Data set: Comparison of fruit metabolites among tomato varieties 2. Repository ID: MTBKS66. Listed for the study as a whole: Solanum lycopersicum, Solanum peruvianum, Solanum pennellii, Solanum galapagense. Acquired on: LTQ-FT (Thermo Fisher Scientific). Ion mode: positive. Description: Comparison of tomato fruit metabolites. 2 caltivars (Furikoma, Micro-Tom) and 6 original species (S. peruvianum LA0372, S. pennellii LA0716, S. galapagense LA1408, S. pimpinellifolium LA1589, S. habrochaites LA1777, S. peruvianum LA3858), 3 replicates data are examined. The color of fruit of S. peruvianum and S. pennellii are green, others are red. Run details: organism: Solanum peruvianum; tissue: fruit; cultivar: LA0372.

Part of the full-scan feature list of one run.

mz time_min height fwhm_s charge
1123.718 51.21 6.3e3 11 -
309.998 51.27 2.8e4 15 -
249.206 51.27 1.3e4 26 -
811.401 51.27 1.0e4 17 -
311.995 51.27 9.3e3 37 -
236.178 51.27 7.5e3 28 -
540.939 51.30 1.1e4 75 -
308.001 51.33 2.4e4 13 -
143.061 51.33 8.4e3 18 -
540.621 51.33 6.5e3 19 -
889.545 51.33 6.1e3 28 -
541.282 51.36 3.2e4 132 -
237.187 51.42 8.4e3 18 -
660.425 51.42 7.2e3 22 -
812.422 51.45 8.7e3 15 -
1118.687 51.45 6.4e3 33 -
1102.665 51.45 4.7e3 11 -
756.557 51.48 6.3e3 15 -
291.196 51.51 2.2e4 17 -
415.449 51.51 7.8e3 11 -
1124.719 51.51 6.3e3 45 -
610.213 51.51 4.6e3 26 -
540.604 51.58 1.3e4 58 -
1253.482 51.58 5.6e3 17 -
1126.690 51.61 1.0e4 24 -
308.001 51.76 2.6e4 41 -
189.016 51.76 5.2e3 13 -
309.998 51.79 2.8e4 39 -
810.885 51.79 9.6e3 24 2
1103.705 51.79 9.1e3 40 -
376.024 51.79 4.8e3 22 -
540.604 51.85 7.9e3 7 -
1495.795 52.01 9.4e3 9 -
811.401 52.07 8.8e3 37 -
236.178 52.07 4.4e3 15 -
818.917 52.10 9.7e3 17 -
235.185 52.10 4.2e3 15 -
1255.543 52.13 9.5e3 16 -
470.357 52.16 1.1e4 37 -
812.422 52.16 7.4e3 16 -
